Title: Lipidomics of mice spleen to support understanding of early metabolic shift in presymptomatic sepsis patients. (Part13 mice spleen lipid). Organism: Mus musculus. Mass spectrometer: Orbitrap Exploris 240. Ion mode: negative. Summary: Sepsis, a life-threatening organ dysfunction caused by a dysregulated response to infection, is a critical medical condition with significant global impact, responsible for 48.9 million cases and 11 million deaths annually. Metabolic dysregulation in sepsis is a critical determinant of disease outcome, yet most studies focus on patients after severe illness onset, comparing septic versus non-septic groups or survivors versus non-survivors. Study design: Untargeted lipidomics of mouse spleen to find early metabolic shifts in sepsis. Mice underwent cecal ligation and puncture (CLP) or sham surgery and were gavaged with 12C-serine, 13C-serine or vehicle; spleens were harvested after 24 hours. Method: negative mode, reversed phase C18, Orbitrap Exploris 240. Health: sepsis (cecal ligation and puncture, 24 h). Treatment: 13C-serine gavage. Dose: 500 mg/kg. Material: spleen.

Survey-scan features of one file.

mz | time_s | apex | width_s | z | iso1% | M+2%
1177.152 | 634 | 2.7e5 | 14 | - | - | -
928.517 | 634 | 2.0e5 | 16 | - | - | -
1112.150 | 634 | 1.8e5 | 10 | - | - | -
810.526 | 634 | 1.7e5 | 14 | 1 | 83 | -
642.108 | 634 | 2.1e5 | 9 | - | - | -
956.121 | 634 | 1.8e5 | 11 | 1 | 81 | -
1166.121 | 635 | 5.8e5 | 20 | 1 | 89 | -
595.101 | 636 | 1.3e6 | 10 | - | - | -
1027.169 | 636 | 8.5e5 | 9 | - | - | -
597.100 | 636 | 5.7e5 | 9 | 1 | 38 | -
1027.146 | 636 | 5.2e5 | 5 | 1 | 67 | -
865.509 | 636 | 1.9e5 | 14 | - | - | -
641.107 | 637 | 3.6e5 | 8 | - | - | -
1141.229 | 637 | 1.9e5 | 20 | 1 | 61 | -
891.176 | 637 | 1.7e5 | 6 | - | - | -
1025.169 | 638 | 8.2e5 | 10 | - | - | -
596.102 | 638 | 7.8e5 | 8 | - | - | -
774.544 | 638 | 1.9e5 | 9 | 1 | 59 | -
802.126 | 638 | 1.8e5 | 5 | - | - | -
1169.117 | 638 | 1.7e5 | 9 | - | - | -
1029.168 | 638 | 3.1e5 | 10 | 1 | 56 | -
1113.149 | 638 | 2.2e5 | 12 | - | - | -
1103.119 | 638 | 1.9e5 | 23 | - | - | -
801.125 | 638 | 1.8e5 | 11 | - | - | -
922.512 | 638 | 1.7e5 | 9 | 1 | 67 | -
643.106 | 638 | 1.7e5 | 8 | - | - | -
1120.135 | 639 | 6.2e5 | 21 | - | - | -
879.126 | 639 | 2.4e5 | 12 | - | - | -
840.612 | 640 | 5.0e5 | 13 | 1 | 56 | -
860.541 | 640 | 3.0e5 | 10 | 1 | 49 | 30
1130.113 | 640 | 2.1e5 | 12 | - | - | -
1110.107 | 640 | 8.4e5 | 25 | 1 | 57 | 15
970.193 | 640 | 2.3e5 | 10 | 1 | 62 | 30
1011.200 | 641 | 4.5e5 | 9 | 1 | 81 | 76
1143.083 | 641 | 2.8e5 | 15 | 1 | 99 | -
893.155 | 642 | 1.5e6 | 10 | 1 | 84 | 75
966.195 | 642 | 1.3e6 | 11 | 1 | 95 | 56
965.195 | 642 | 1.3e6 | 12 | - | - | -
875.145 | 642 | 5.9e5 | 10 | 1 | 83 | 73
803.104 | 643 | 4.3e5 | 10 | 1 | 82 | 68
1146.087 | 644 | 2.4e5 | 27 | 1 | 84 | 91
1140.080 | 644 | 2.4e5 | 27 | 1 | 72 | -
584.526 | 645 | 3.1e5 | 10 | 1 | 52 | -
1138.063 | 645 | 2.5e5 | 9 | 1 | 78 | -
832.567 | 652 | 2.8e5 | 13 | 1 | 47 | -
866.627 | 653 | 3.5e5 | 13 | - | - | -
977.152 | 654 | 3.5e5 | 9 | 1 | 79 | 62
818.592 | 654 | 3.1e5 | 22 | - | - | -
746.137 | 654 | 2.3e5 | 11 | 1 | 48 | -
996.077 | 654 | 2.1e5 | 9 | 1 | 88 | 96
988.046 | 654 | 1.9e5 | 9 | 1 | 72 | 59
867.631 | 655 | 2.0e5 | 12 | 1 | 29 | -
811.530 | 656 | 2.8e5 | 12 | 1 | 34 | -
743.139 | 657 | 9.0e5 | 11 | 1 | 68 | 52
891.176 | 657 | 3.8e5 | 10 | 1 | 87 | -
801.126 | 657 | 2.6e5 | 13 | - | - | -
802.127 | 657 | 2.2e5 | 11 | 1 | 73 | 36
856.607 | 657 | 1.1e6 | 13 | 1 | 54 | 14
878.514 | 657 | 1.7e5 | 11 | - | - | -
810.527 | 658 | 6.0e5 | 11 | - | - | -
940.484 | 658 | 2.1e5 | 12 | 1 | 52 | 27
346.018 | 658 | 2.0e5 | 31 | - | - | -
956.120 | 659 | 4.1e5 | 13 | - | - | -
1131.132 | 659 | 4.5e5 | 11 | 1 | 108 | -
872.497 | 659 | 3.8e5 | 12 | 1 | 47 | -
207.976 | 659 | 1.7e5 | 31 | - | - | -
221.025 | 660 | 5.1e5 | 37 | 1 | 8 | -
953.122 | 661 | 8.6e5 | 13 | 1 | 91 | 83
957.119 | 661 | 2.4e5 | 13 | - | - | -
1087.129 | 661 | 2.3e5 | 11 | - | - | -
769.558 | 661 | 2.3e5 | 16 | 1 | 27 | -
1085.129 | 661 | 2.3e5 | 14 | - | - | -
1135.132 | 661 | 2.1e5 | 11 | - | - | -
1071.167 | 661 | 1.5e6 | 11 | 1 | 98 | 97
256.955 | 662 | 6.4e5 | 138 | - | - | -
880.501 | 662 | 4.1e5 | 11 | 1 | 55 | 17
1088.159 | 662 | 2.9e5 | 26 | 1 | 98 | -
229.874 | 662 | 2.0e5 | 44 | - | - | -
818.531 | 663 | 6.3e5 | 12 | 1 | 50 | 16
1086.131 | 663 | 2.4e5 | 13 | - | - | -
1061.138 | 663 | 2.1e5 | 24 | 1 | 101 | -
493.242 | 663 | 4.7e5 | 28 | 1 | 26 | -
904.503 | 663 | 2.9e5 | 11 | - | - | -
1063.136 | 663 | 2.6e5 | 24 | 1 | 77 | 58
948.488 | 663 | 2.3e5 | 11 | 1 | 47 | 18
842.529 | 664 | 3.9e5 | 11 | 1 | 63 | -
886.519 | 664 | 1.9e5 | 11 | 1 | 48 | -
1091.158 | 664 | 1.8e5 | 25 | - | - | -
210.950 | 665 | 7.9e5 | 138 | - | - | -
972.490 | 665 | 1.8e5 | 13 | 1 | 49 | -
299.002 | 667 | 3.5e5 | 46 | - | - | -
920.554 | 667 | 2.5e5 | 15 | 1 | 53 | -
983.205 | 667 | 2.2e5 | 10 | 1 | 88 | 89
780.565 | 667 | 2.1e5 | 15 | 1 | 50 | 43
1139.154 | 668 | 4.9e5 | 25 | - | - | -
858.581 | 668 | 4.3e5 | 15 | 1 | 53 | 16
1090.158 | 668 | 2.8e5 | 25 | - | - | -
341.049 | 669 | 2.7e5 | 148 | - | - | -
664.309 | 669 | 2.0e5 | 9 | 1 | 34 | -
1140.155 | 670 | 4.8e5 | 25 | 1 | 100 | 72
1197.032 | 671 | 2.0e5 | 11 | - | - | -
1187.136 | 672 | 2.4e5 | 14 | 1 | 95 | 101
1198.030 | 673 | 2.7e5 | 11 | 1 | 82 | 72
1196.031 | 675 | 1.8e5 | 11 | - | - | -
882.622 | 676 | 2.1e5 | 22 | 1 | 58 | -
868.606 | 677 | 1.8e5 | 14 | - | - | -
776.557 | 680 | 1.2e6 | 28 | 1 | 50 | -
1075.165 | 680 | 1.7e5 | 11 | 1 | 50 | -
1012.128 | 684 | 2.7e5 | 11 | 1 | 60 | -
981.151 | 685 | 3.1e5 | 11 | 1 | 37 | 18
986.048 | 685 | 1.3e6 | 11 | 1 | 86 | -
978.153 | 685 | 1.2e6 | 11 | 1 | 83 | 45
747.136 | 685 | 3.0e5 | 9 | 1 | 33 | 16
949.158 | 685 | 2.9e5 | 13 | - | - | -
817.179 | 685 | 1.7e5 | 10 | 1 | 56 | 27
996.077 | 686 | 9.9e5 | 12 | 1 | 79 | 98
978.018 | 686 | 3.8e5 | 11 | 1 | 68 | 67
1006.105 | 686 | 2.6e5 | 11 | 1 | 80 | 62
1010.129 | 687 | 2.4e5 | 12 | 1 | 85 | -
977.152 | 687 | 1.4e6 | 11 | - | - | -
745.138 | 687 | 1.2e6 | 11 | 1 | 50 | -
861.184 | 687 | 3.2e5 | 10 | 1 | 71 | 70
950.159 | 687 | 2.6e5 | 13 | 1 | 91 | -
815.178 | 687 | 2.5e5 | 11 | - | - | -
816.179 | 687 | 2.1e5 | 10 | - | - | -
976.019 | 688 | 2.4e5 | 11 | 1 | 77 | -
816.612 | 691 | 3.5e5 | 17 | 1 | 53 | 16
840.612 | 693 | 6.0e5 | 14 | 1 | 52 | 17
752.559 | 694 | 6.1e5 | 13 | 1 | 47 | 12
207.837 | 694 | 5.3e5 | 104 | - | - | -
215.868 | 694 | 4.7e5 | 101 | - | - | -
239.949 | 694 | 3.1e5 | 3 | - | - | -
217.866 | 694 | 2.9e5 | 105 | - | - | -
229.921 | 694 | 2.8e5 | 104 | - | - | -
225.897 | 694 | 2.7e5 | 7 | - | - | -
231.918 | 694 | 1.8e5 | 104 | - | - | -
1139.153 | 702 | 2.9e5 | 24 | 1 | 80 | 85
209.834 | 703 | 1.9e5 | 106 | - | - | -
205.840 | 705 | 4.8e5 | 104 | - | - | -
792.554 | 707 | 8.3e5 | 12 | 1 | 54 | 20
255.822 | 707 | 2.2e5 | 109 | - | - | -
768.554 | 709 | 1.4e6 | 12 | 1 | 51 | 15
778.574 | 710 | 3.3e5 | 16 | 1 | 52 | 14
1198.029 | 710 | 1.8e5 | 12 | 1 | 88 | -
257.819 | 711 | 2.2e5 | 109 | - | - | -
219.845 | 711 | 7.6e5 | 113 | - | - | -
221.842 | 711 | 5.1e5 | 111 | - | - | -
1030.157 | 712 | 2.7e5 | 17 | 1 | 42 | -
954.122 | 714 | 2.4e5 | 40 | - | - | -
1088.159 | 714 | 1.7e5 | 26 | 1 | 100 | -
1229.204 | 715 | 1.8e5 | 13 | 1 | 91 | -
1028.159 | 715 | 1.0e6 | 20 | 1 | 54 | -
492.109 | 715 | 2.7e5 | 23 | 1 | 22 | 89
1231.203 | 715 | 2.4e5 | 11 | 1 | 69 | 45
1161.218 | 715 | 2.1e5 | 11 | 1 | 94 | 105
1153.188 | 715 | 1.7e5 | 9 | 1 | 69 | 49
818.531 | 716 | 1.1e6 | 13 | 1 | 55 | 16
880.501 | 716 | 6.7e5 | 12 | - | - | -
886.518 | 716 | 3.8e5 | 12 | - | - | -
883.625 | 716 | 3.6e5 | 13 | 1 | 35 | -
1115.212 | 716 | 3.4e5 | 9 | 1 | 109 | 110
1071.168 | 716 | 2.8e5 | 12 | 1 | 95 | 80
1175.177 | 716 | 1.7e5 | 13 | 1 | 109 | -
261.892 | 717 | 2.4e5 | 112 | - | - | -
1090.158 | 717 | 1.9e5 | 23 | - | - | -
1178.186 | 717 | 1.7e5 | 11 | 1 | 81 | -
882.622 | 718 | 6.3e5 | 13 | - | - | -
948.489 | 718 | 4.5e5 | 12 | 1 | 46 | 17
808.502 | 718 | 2.3e5 | 13 | - | - | -
1016.476 | 718 | 1.8e5 | 13 | 1 | 53 | 23
881.505 | 719 | 3.7e5 | 12 | - | - | -
848.510 | 719 | 1.9e5 | 11 | 1 | 45 | 18
887.521 | 719 | 1.7e5 | 13 | - | - | -
502.138 | 721 | 3.5e5 | 29 | - | - | -
1057.224 | 721 | 3.3e5 | 13 | 1 | 96 | 102
504.135 | 721 | 2.4e5 | 24 | - | - | -
803.628 | 723 | 1.0e6 | 14 | 1 | 51 | 16
829.644 | 723 | 4.0e5 | 13 | 1 | 52 | 21
727.547 | 724 | 1.8e5 | 24 | - | - | -
1024.178 | 724 | 1.7e5 | 11 | - | - | -
803.104 | 725 | 2.0e5 | 13 | - | - | -
1079.188 | 726 | 1.4e6 | 12 | 1 | 91 | -
965.195 | 726 | 1.1e6 | 17 | 1 | 94 | 84
1028.188 | 726 | 9.4e5 | 8 | 1 | 95 | 87
893.155 | 726 | 8.5e5 | 11 | 1 | 81 | 73
1003.170 | 726 | 7.9e5 | 11 | 1 | 66 | 47
1127.169 | 726 | 6.1e5 | 13 | - | - | -
875.145 | 726 | 3.2e5 | 17 | - | - | -
876.145 | 726 | 3.0e5 | 18 | 1 | 79 | -
702.544 | 726 | 2.4e5 | 15 | - | - | -
816.612 | 726 | 2.3e5 | 16 | - | - | -
1001.171 | 727 | 6.9e5 | 11 | 1 | 90 | -
726.544 | 727 | 4.0e5 | 23 | - | - | -
1102.088 | 727 | 6.6e5 | 11 | 1 | 71 | 51
780.554 | 727 | 3.6e5 | 12 | 1 | 53 | 21
1137.067 | 727 | 2.8e5 | 13 | - | - | -
1128.170 | 728 | 6.1e5 | 13 | 1 | 94 | 56
1092.060 | 728 | 3.5e5 | 11 | 1 | 84 | 64
953.121 | 728 | 2.8e5 | 19 | - | - | -
1110.119 | 728 | 2.7e5 | 11 | 1 | 87 | 88
1140.064 | 728 | 2.3e5 | 13 | 1 | 74 | -
1090.060 | 728 | 1.9e5 | 11 | - | - | -
844.547 | 728 | 1.8e5 | 13 | - | - | -
1100.089 | 729 | 5.8e5 | 11 | 1 | 100 | -
1138.064 | 729 | 4.4e5 | 11 | - | - | -
955.121 | 729 | 2.3e5 | 42 | - | - | -
1101.174 | 729 | 1.7e5 | 13 | 1 | 68 | 48
1136.066 | 729 | 2.9e5 | 13 | - | - | -
1091.062 | 729 | 2.2e5 | 12 | - | - | -
1105.085 | 729 | 1.7e5 | 11 | - | - | -
1139.065 | 731 | 3.2e5 | 13 | - | - | -
874.578 | 731 | 3.0e5 | 14 | 1 | 46 | -
1029.155 | 735 | 6.0e5 | 7 | 1 | 42 | 18
1198.028 | 735 | 2.4e5 | 10 | 1 | 71 | 58
1229.204 | 737 | 3.0e5 | 12 | 1 | 97 | -
1162.218 | 737 | 2.3e5 | 11 | 1 | 91 | -
1161.219 | 737 | 1.9e5 | 12 | - | - | -
1153.187 | 737 | 1.8e5 | 12 | 1 | 66 | 61
1115.212 | 738 | 2.1e5 | 13 | - | - | -
1233.192 | 738 | 2.1e5 | 12 | 1 | 58 | 32
1116.213 | 739 | 2.5e5 | 12 | 1 | 102 | 57
1232.198 | 740 | 2.6e5 | 13 | - | - | -
924.650 | 751 | 2.7e5 | 12 | - | - | -
1051.116 | 751 | 1.8e5 | 12 | - | - | -
1053.604 | 751 | 1.7e5 | 13 | 1 | 59 | 21
726.544 | 752 | 1.1e6 | 12 | 1 | 45 | 17
1007.235 | 752 | 3.8e5 | 12 | - | - | -
752.559 | 753 | 1.2e6 | 13 | 1 | 50 | -
923.646 | 754 | 4.5e5 | 13 | - | - | -
985.617 | 754 | 2.5e5 | 13 | 1 | 67 | -
1061.140 | 754 | 2.2e5 | 10 | - | - | -
1104.139 | 754 | 2.2e5 | 10 | - | - | -
1025.162 | 754 | 1.6e6 | 10 | 1 | 102 | 96
833.610 | 754 | 1.4e6 | 28 | 1 | 29 | 7
1064.189 | 754 | 6.7e5 | 11 | 1 | 83 | 73
1139.154 | 754 | 3.3e5 | 14 | 1 | 99 | -
1039.093 | 754 | 3.3e5 | 15 | 1 | 60 | 34
1008.236 | 754 | 3.2e5 | 12 | 1 | 101 | 59
1063.135 | 754 | 2.3e5 | 12 | - | - | -
963.269 | 754 | 2.0e5 | 10 | 1 | 79 | 83
845.630 | 755 | 1.7e5 | 12 | - | - | -
1034.097 | 756 | 4.4e5 | 16 | 1 | 83 | -
900.594 | 756 | 3.6e5 | 28 | 1 | 43 | 17
1105.139 | 756 | 2.5e5 | 10 | 1 | 106 | 74
1030.160 | 756 | 2.2e5 | 9 | - | - | -
1096.106 | 756 | 2.2e5 | 12 | 1 | 68 | -
1161.054 | 756 | 2.1e5 | 13 | 1 | 96 | 71
1089.156 | 756 | 1.8e5 | 13 | - | - | -
1049.123 | 756 | 8.3e5 | 15 | 1 | 59 | -
1036.096 | 756 | 7.5e5 | 16 | 1 | 72 | 67
1062.136 | 756 | 2.0e5 | 11 | - | - | -
1070.206 | 756 | 1.8e5 | 12 | - | - | -
1160.054 | 757 | 1.7e5 | 14 | - | - | -
235.926 | 758 | 4.0e5 | 24 | - | - | -
249.978 | 758 | 3.5e5 | 66 | 1 | 9 | -
829.643 | 758 | 3.3e5 | 14 | 1 | 53 | -
1052.171 | 760 | 2.4e5 | 12 | - | - | -
1051.175 | 761 | 2.1e5 | 10 | - | - | -
1053.169 | 762 | 2.8e5 | 12 | - | - | -
778.574 | 762 | 2.8e5 | 14 | 1 | 52 | -
1062.066 | 762 | 2.1e5 | 10 | 1 | 78 | 48
372.901 | 764 | 1.9e5 | 74 | - | - | -
1095.055 | 766 | 5.4e5 | 10 | 1 | 55 | 30
440.889 | 767 | 2.2e5 | 126 | - | - | -
1024.178 | 768 | 3.1e5 | 12 | - | - | -
1086.166 | 768 | 1.9e5 | 10 | - | - | -
1008.165 | 768 | 2.5e5 | 12 | 1 | 52 | -
1103.087 | 769 | 1.5e6 | 11 | - | - | -
1092.058 | 769 | 1.3e6 | 12 | 1 | 80 | 58
1090.060 | 769 | 9.3e5 | 10 | 1 | 109 | -
894.156 | 769 | 7.4e5 | 16 | - | - | -
895.154 | 769 | 7.1e5 | 14 | 1 | 53 | 28
1105.083 | 769 | 5.5e5 | 10 | 1 | 51 | -
1016.197 | 769 | 7.9e5 | 12 | 1 | 38 | 16
207.837 | 769 | 4.8e5 | 28 | - | - | -
862.558 | 769 | 4.2e5 | 12 | 1 | 54 | 20
992.515 | 770 | 1.9e5 | 10 | 1 | 56 | -
924.528 | 771 | 2.6e5 | 13 | 1 | 59 | 18
304.914 | 773 | 7.7e5 | 164 | - | - | -
205.840 | 773 | 4.0e5 | 26 | - | - | -
600.513 | 776 | 2.0e5 | 12 | - | - | -
610.541 | 779 | 4.8e5 | 11 | 1 | 53 | 14
908.637 | 780 | 2.2e5 | 13 | - | - | -
1138.066 | 781 | 2.0e5 | 15 | - | - | -
1090.060 | 783 | 8.4e5 | 7 | 1 | 106 | -
1057.091 | 783 | 3.8e5 | 7 | 1 | 69 | 46
310.931 | 783 | 2.1e5 | 66 | - | - | -
1092.058 | 783 | 1.3e6 | 7 | 1 | 74 | 67
1055.091 | 783 | 2.9e5 | 8 | 1 | 105 | -
1024.178 | 783 | 2.7e5 | 9 | - | - | -
1127.171 | 783 | 2.0e5 | 22 | 1 | 95 | 75
1137.069 | 783 | 1.9e5 | 10 | - | - | -
1145.137 | 783 | 1.8e5 | 6 | - | - | -
1110.118 | 784 | 7.6e5 | 9 | 1 | 91 | -
728.559 | 784 | 3.5e5 | 6 | - | - | -
970.191 | 785 | 1.5e6 | 7 | 1 | 35 | 15
879.142 | 785 | 8.9e5 | 7 | 1 | 37 | 13
803.105 | 785 | 7.8e5 | 7 | - | - | -
1152.019 | 785 | 5.9e5 | 6 | 1 | 68 | 57
1065.136 | 785 | 4.3e5 | 8 | 1 | 64 | 43
1160.052 | 785 | 4.3e5 | 5 | 1 | 106 | -
1150.021 | 785 | 3.6e5 | 6 | 1 | 96 | -
1037.195 | 785 | 2.9e5 | 7 | 1 | 98 | 77
1139.069 | 785 | 2.2e5 | 9 | 1 | 59 | -
858.622 | 785 | 6.5e5 | 16 | - | - | -
1088.155 | 785 | 4.8e5 | 6 | 1 | 106 | 87
718.539 | 785 | 2.3e5 | 6 | 1 | 49 | -
1063.137 | 786 | 9.9e5 | 8 | - | - | -
1250.104 | 787 | 2.0e5 | 5 | 1 | 78 | 106
325.184 | 787 | 4.7e5 | 13 | 1 | 21 | -
1233.194 | 787 | 3.8e5 | 5 | 1 | 65 | -
1151.188 | 787 | 3.2e5 | 5 | - | - | -
752.341 | 787 | 2.9e5 | 3 | 1 | 37 | 107
1179.203 | 788 | 4.8e5 | 5 | 1 | 78 | 51
917.186 | 788 | 2.7e5 | 3 | 1 | 86 | 61
928.080 | 788 | 2.1e5 | 2 | 1 | 52 | -
1193.099 | 788 | 1.8e5 | 3 | - | - | -
1291.168 | 788 | 4.2e5 | 4 | - | - | -
1293.165 | 788 | 2.1e5 | 5 | 1 | 71 | -
776.559 | 789 | 9.6e5 | 7 | 1 | 60 | 23
1236.144 | 789 | 6.6e5 | 8 | - | - | -
1289.171 | 789 | 3.4e5 | 5 | - | - | -
1214.156 | 789 | 2.1e5 | 3 | - | - | -
1178.125 | 790 | 1.2e6 | 7 | 1 | 114 | -
1238.152 | 790 | 5.7e5 | 22 | - | - | -
1185.125 | 790 | 4.7e5 | 7 | - | - | -
868.645 | 790 | 4.3e5 | 4 | 1 | 51 | -
684.173 | 790 | 4.1e5 | 3 | - | - | -
1146.091 | 790 | 3.8e5 | 7 | - | - | -
1221.191 | 790 | 3.6e5 | 3 | - | - | -
1198.187 | 790 | 1.0e6 | 8 | - | - | -
288.937 | 790 | 4.9e5 | 5 | - | - | -
1204.141 | 790 | 3.7e5 | 7 | - | - | -
1100.430 | 791 | 1.4e6 | 3 | 1 | 92 | -
298.047 | 791 | 1.2e6 | 3 | - | - | -
203.074 | 791 | 1.0e6 | 4 | - | - | -
803.196 | 791 | 7.0e5 | 3 | 1 | 81 | -
1202.142 | 791 | 5.8e5 | 6 | - | - | -
859.625 | 791 | 4.8e5 | 6 | - | - | -
1219.214 | 791 | 3.8e5 | 5 | - | - | -
1226.154 | 791 | 3.3e5 | 7 | - | - | -
1133.129 | 791 | 3.3e5 | 4 | - | - | -
800.624 | 792 | 1.2e6 | 5 | 1 | 45 | -
1237.144 | 792 | 9.1e5 | 8 | - | - | -
981.117 | 792 | 9.0e5 | 5 | 1 | 71 | 67
880.530 | 792 | 8.7e5 | 7 | - | - | -
752.559 | 792 | 8.7e5 | 6 | 1 | 64 | -
1133.251 | 792 | 8.4e5 | 4 | 1 | 64 | 99
884.638 | 792 | 7.1e5 | 5 | 1 | 55 | -
299.044 | 792 | 7.0e5 | 3 | - | - | -
1239.144 | 792 | 7.0e5 | 7 | 1 | 110 | 52
877.209 | 792 | 6.9e5 | 4 | - | - | -
1124.268 | 792 | 6.3e5 | 4 | - | - | -
1113.249 | 792 | 5.7e5 | 5 | - | - | -
1227.150 | 792 | 5.3e5 | 5 | - | - | -
339.199 | 792 | 3.1e5 | 19 | - | - | -
1162.217 | 792 | 1.1e6 | 4 | 1 | 94 | -
1229.207 | 792 | 9.3e5 | 3 | - | - | -
201.071 | 792 | 7.4e5 | 5 | - | - | -
938.109 | 792 | 6.2e5 | 5 | - | - | -
1211.265 | 792 | 5.4e5 | 6 | 1 | 116 | -
1242.139 | 792 | 4.2e5 | 6 | - | - | -
227.494 | 792 | 4.0e5 | 5 | - | - | -
1218.102 | 792 | 3.9e5 | 7 | - | - | -
1197.159 | 792 | 3.0e5 | 5 | - | - | -
812.541 | 793 | 1.5e6 | 5 | 1 | 57 | -
921.151 | 793 | 6.4e5 | 3 | - | - | -
636.557 | 793 | 6.4e5 | 3 | - | - | -
1151.187 | 793 | 4.9e5 | 2 | 1 | 92 | -
826.641 | 793 | 3.8e5 | 4 | - | - | -
1085.214 | 794 | 1.3e6 | 3 | 1 | 73 | 79
1200.187 | 794 | 9.7e5 | 8 | - | - | -
874.513 | 794 | 5.0e5 | 5 | - | - | -
1144.154 | 794 | 4.1e5 | 8 | - | - | -
1202.189 | 794 | 3.2e5 | 5 | - | - | -
770.570 | 794 | 1.1e6 | 8 | 1 | 44 | -
1185.733 | 794 | 2.9e5 | 3 | - | - | -
764.559 | 795 | 7.9e5 | 5 | 1 | 43 | -
991.204 | 795 | 3.4e5 | 3 | 1 | 92 | -
1371.828 | 795 | 2.2e5 | 3 | - | - | -
1146.097 | 795 | 1.9e5 | 9 | - | - | -
1078.178 | 795 | 1.7e5 | 5 | - | - | -
1381.856 | 796 | 8.2e5 | 5 | - | - | -
662.573 | 796 | 7.0e5 | 4 | 1 | 44 | -
1221.187 | 796 | 5.8e5 | 8 | - | - | -
1201.114 | 796 | 4.5e5 | 3 | - | - | -
1383.861 | 796 | 2.8e5 | 3 | - | - | -
652.544 | 796 | 2.4e5 | 3 | 1 | 65 | -
297.153 | 796 | 2.1e5 | 16 | - | - | -
1211.156 | 796 | 4.3e5 | 16 | - | - | -
846.562 | 796 | 3.3e5 | 3 | 1 | 54 | -
995.076 | 796 | 2.7e5 | 4 | 1 | 83 | 99
1203.125 | 796 | 2.5e5 | 5 | - | - | -
843.660 | 797 | 1.1e6 | 4 | 1 | 46 | -
1289.171 | 797 | 9.0e5 | 15 | - | - | -
1213.156 | 797 | 6.1e5 | 21 | - | - | -
1180.193 | 797 | 3.9e5 | 3 | - | - | -
1170.086 | 797 | 2.3e5 | 4 | - | - | -
1160.165 | 797 | 2.2e5 | 18 | - | - | -
911.650 | 797 | 2.1e5 | 5 | - | - | -
